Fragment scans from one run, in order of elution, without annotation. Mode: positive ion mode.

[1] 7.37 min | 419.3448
major (> 25 %): 153.0287
minor (≤ 25 %): 419.3412 417.3856 416.3831 154.0315 141.0269 123.0878 122.0678 106.0407 105.0372

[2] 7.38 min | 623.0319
major (> 25 %): 623.0317 558.0147 540.0040 477.9850
minor (≤ 25 %): 541.0060 478.9797 475.9899 457.9791 455.9824 415.9665 413.9704 395.9585 393.9628 373.9551 353.9454 351.9510 331.9424 329.9464 291.9251 290.9133 289.9286 269.9211

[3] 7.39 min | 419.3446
major (> 25 %): 153.0287
minor (≤ 25 %): 419.3395 417.4170 417.3785 417.2491 416.3842 321.1375 247.2257 211.1349 205.1749 203.1571 173.1137 171.0966 161.1033 154.0336 149.1061 137.1041 135.0872 133.0731 123.0873 121.0723 119.0545 111.0851 109.0688 107.0518 106.0404 105.0372 95.0521 93.0335

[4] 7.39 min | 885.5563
major (> 25 %): 885.5563
minor (≤ 25 %): 883.6667 883.6183 883.5223 882.6046 882.4901 827.5554 826.5396 825.5355 723.6313 722.6313 593.2751 576.2637 575.2668 548.2834 547.2675 516.2463 515.2437 438.1978 437.1874 107.0175

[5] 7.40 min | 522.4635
major (> 25 %): 522.4643
minor (≤ 25 %): 520.3897 519.4351 519.3732 505.3090 441.3842 440.3805 365.1841 307.1376 257.2077 235.1100 234.2034 208.1121 161.1116 135.0908 123.0861 121.0713 109.0691 100.0771 85.0647

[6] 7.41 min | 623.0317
major (> 25 %): 623.0309 558.0144 540.0035 477.9842
minor (≤ 25 %): 621.4490 541.0080 478.9855 475.9900 457.9785 455.9815 415.9659 413.9695 395.9597 393.9630 373.9532 353.9470 351.9503 333.9396 331.9425 291.9251 290.9139 289.9293 269.9221

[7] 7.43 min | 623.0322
major (> 25 %): 623.0323 558.0150 540.0037 477.9845
minor (≤ 25 %): 559.0161 541.0059 478.9861 475.9893 457.9765 455.9812 415.9651 413.9693 395.9569 393.9632 373.9560 353.9447 352.9357 351.9503 333.9383 331.9437 329.9485 311.9360 309.9402 291.9263 290.9144 289.9297 287.9350 269.9207

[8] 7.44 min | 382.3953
major (> 25 %): 382.3957 312.3156
minor (≤ 25 %): 380.3198 314.3237 313.3179 223.0742 175.0878 158.1273 135.0891 121.0726 116.0758 109.0704 107.0533 102.0592 97.0661 95.0507

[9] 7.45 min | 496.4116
major (> 25 %): 496.4104
minor (≤ 25 %): 494.5549 494.3960 493.2333 478.3969 466.4027 455.3185 453.3240 237.0915 231.0444 227.1841 187.0147 161.1067 149.1040 137.0265 125.0660 121.0706 97.0670

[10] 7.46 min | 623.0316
major (> 25 %): 623.0317 558.0151 540.0035 477.9853
minor (≤ 25 %): 621.4525 559.0123 541.0063 475.9893 457.9785 455.9826 415.9664 413.9705 395.9587 393.9624 373.9544 353.9461 351.9501 333.9384 331.9433 329.9480 291.9249 290.9116 289.9298 287.9341 269.9232 125.9622

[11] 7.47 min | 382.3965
major (> 25 %): 382.3958 312.3140
minor (≤ 25 %): 380.3206 314.3196 313.3174 247.2279 175.0878 161.0735 157.0779 149.1072 135.0878 121.0703 116.0766 109.0684 102.0589 100.0438 97.0685 97.0317 95.0526 93.0372 83.0493 81.0346

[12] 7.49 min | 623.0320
major (> 25 %): 623.0320 558.0155 540.0043 477.9848
minor (≤ 25 %): 541.0070 475.9893 457.9772 455.9828 415.9643 413.9711 393.9635 353.9446 351.9510 331.9432 290.9135 289.9309

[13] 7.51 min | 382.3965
major (> 25 %): 382.3962 312.3142
minor (≤ 25 %): 380.3229 326.3319 314.3204 313.3196 237.0920 200.1794 161.0721 158.1275 135.0886 109.0697 102.0578 97.0685 88.0403 81.0338

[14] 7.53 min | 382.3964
major (> 25 %): 382.3967 312.3131
minor (≤ 25 %): 380.3225 313.3181 247.2248 173.1055 145.0732 137.1082 135.0851 123.0514 123.0122 121.0700 109.0688 105.0380 97.0675 95.0505 81.0319

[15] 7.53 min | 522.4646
major (> 25 %): 522.4630
minor (≤ 25 %): 520.4668 520.4117 519.2932 502.4192 479.3284 422.3635 355.2699 327.2366 325.2758 259.2336 237.1568 232.1901 229.1743 163.1191 161.1069 151.0881 149.1071 149.0698 147.0865 135.0883 133.0704 121.0760 109.0693 100.0797 95.0500

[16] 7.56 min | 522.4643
major (> 25 %): 522.4639
minor (≤ 25 %): 520.4345 519.4388 519.3978 505.4729 502.4293 483.3581 422.3683 295.1362 245.2089 237.0906 235.1165 195.0804 191.1567 187.1229 167.0303 163.0880 147.0901 137.1024 135.0914 123.0872 122.0683 109.0683 97.0647 95.0492 81.0334

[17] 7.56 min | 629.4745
major (> 25 %): 629.4756
minor (≤ 25 %): 627.4932 627.3032 626.4857 571.5161 374.2357 373.2289 357.0647 356.0581 355.0619 331.2116 321.2282 319.2119 318.1989 317.1974 313.2722 299.0483 291.2137 284.9953 282.2683 223.0452 209.1155

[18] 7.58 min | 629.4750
major (> 25 %): 629.4763
minor (≤ 25 %): 627.5211 627.4158 626.4994 611.5353 611.4896 445.3543 411.3531 373.2278 372.2090 372.1018 371.0905 359.0258 356.0636 355.0597 331.2136 319.2054 318.1978 317.1953 299.0497 284.9914 223.0457 165.0695 136.0506 123.0100 95.0521

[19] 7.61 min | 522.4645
major (> 25 %): 522.4645
minor (≤ 25 %): 520.4149 519.4395 519.3448 494.4688 494.3983 483.3781 479.3736 464.3763 383.3456 337.1502 227.1635 215.1633 203.1605 182.1267 175.1266 159.0899 147.0903 137.1077 135.0882 121.0722 112.0852 109.0691 107.0543 100.0776 97.0632

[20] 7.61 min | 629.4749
major (> 25 %): 629.4755
minor (≤ 25 %): 627.5396 627.4981 627.4390 627.3107 626.4910 626.4503 612.5160 610.4897 600.4076 429.0801 375.2459 374.2284 373.2298 356.0605 355.0619 320.2112 319.2161 318.2048 317.1963 313.2556 301.0453 299.0473 298.2672 284.9944 249.0998 223.0456 207.0809 121.0704 109.0729

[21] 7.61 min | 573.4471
major (> 25 %): 573.4469 317.1935
minor (≤ 25 %): 571.5426 571.4608 570.5784 570.4656 446.3979 412.3555 411.3531 332.2225 320.2147 319.2038 318.2023 185.1121 135.0900

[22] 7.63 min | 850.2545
major (> 25 %): 429.0811 371.0918 359.0202 356.0616 355.0601 299.0486
minor (≤ 25 %): 503.1033 447.1139 446.1189 445.1143 431.0800 430.0829 415.0307 373.0821 372.0913 361.0172 360.0229 358.0574 357.0584 341.0064 303.0115 301.0467 300.0490 297.0708 285.9949 284.9958 281.0359 266.9836 239.0751 225.0242 224.0458 223.0444 167.0310 149.0180

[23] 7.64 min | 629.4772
major (> 25 %): 629.4757
minor (≤ 25 %): 627.5081 627.4083 627.3400 626.5494 626.4750 626.4432 626.2888 601.4011 600.3997 374.2284 373.2259 356.0585 355.0602 346.2403 319.2085 318.2007 317.1969 313.2634 299.0460 285.0026 237.0887 223.0435 163.1240 123.0862 95.0532

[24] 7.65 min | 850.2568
major (> 25 %): 371.0909 359.0190 356.0621 355.0602 299.0485
minor (≤ 25 %): 446.1138 445.1144 431.0868 430.0826 429.0823 415.0300 373.0782 372.0943 361.0191 360.0186 358.0565 357.0567 341.0083 301.0451 300.0490 297.0692 286.9973 285.9978 284.9951 281.0379 266.9846 239.0768 225.0263 224.0477 223.0449 167.0321 149.0184 73.0083

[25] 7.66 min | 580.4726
major (> 25 %): 580.4717
minor (≤ 25 %): 578.6558 578.4803 578.4279 577.4826 577.4020 577.3378 563.4603 537.3915 505.3593 411.3644 383.3215 355.2170 323.1399 318.1140 293.1589 280.2512 217.1046 207.1124 158.0889 149.1088 147.0538 133.0730 109.0697 95.0497

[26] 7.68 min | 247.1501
major (> 25 %): 124.0571
minor (≤ 25 %): 165.0907 149.0641 148.0617 125.0604 107.0278

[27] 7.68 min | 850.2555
major (> 25 %): 371.0912 359.0195 356.0599 355.0606 299.0495
minor (≤ 25 %): 503.1044 445.1144 431.0795 430.0806 429.0803 415.0309 373.0835 372.0931 361.0198 360.0205 358.0579 357.0605 344.9674 341.0085 301.0443 300.0507 298.0731 297.0689 284.9962 281.0375 266.9837 239.0789 225.0259 224.0458 223.0455 167.0311 149.0191 147.0383 73.0088

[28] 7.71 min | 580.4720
major (> 25 %): 580.4710
minor (≤ 25 %): 578.6619 578.5579 578.4785 578.4442 577.4553 562.4575 527.3671 513.4230 422.3727 321.2313 197.0579 195.0778 193.0648 184.1088 135.0870 123.0882 112.0826 109.0692 81.0340

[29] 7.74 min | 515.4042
major (> 25 %): 515.4039 483.3752
minor (≤ 25 %): 513.5026 513.4242 513.3846 512.5026 512.4124 485.3773 484.3790 481.3573 284.2588 283.2504 257.2521 256.2491 123.0878 81.0339

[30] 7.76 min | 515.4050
major (> 25 %): 515.4039 483.3767
minor (≤ 25 %): 513.5040 513.4278 512.4985 512.4321 495.5023 485.3808 484.3819 283.2496 257.2503 256.2470

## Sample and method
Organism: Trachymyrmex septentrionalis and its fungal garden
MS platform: impact HD
Chamber: top
Material: fungus garden
Extract: dichloromethane:methanol 2:1
Latitude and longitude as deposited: 34.70 N, 78.62 W
Project: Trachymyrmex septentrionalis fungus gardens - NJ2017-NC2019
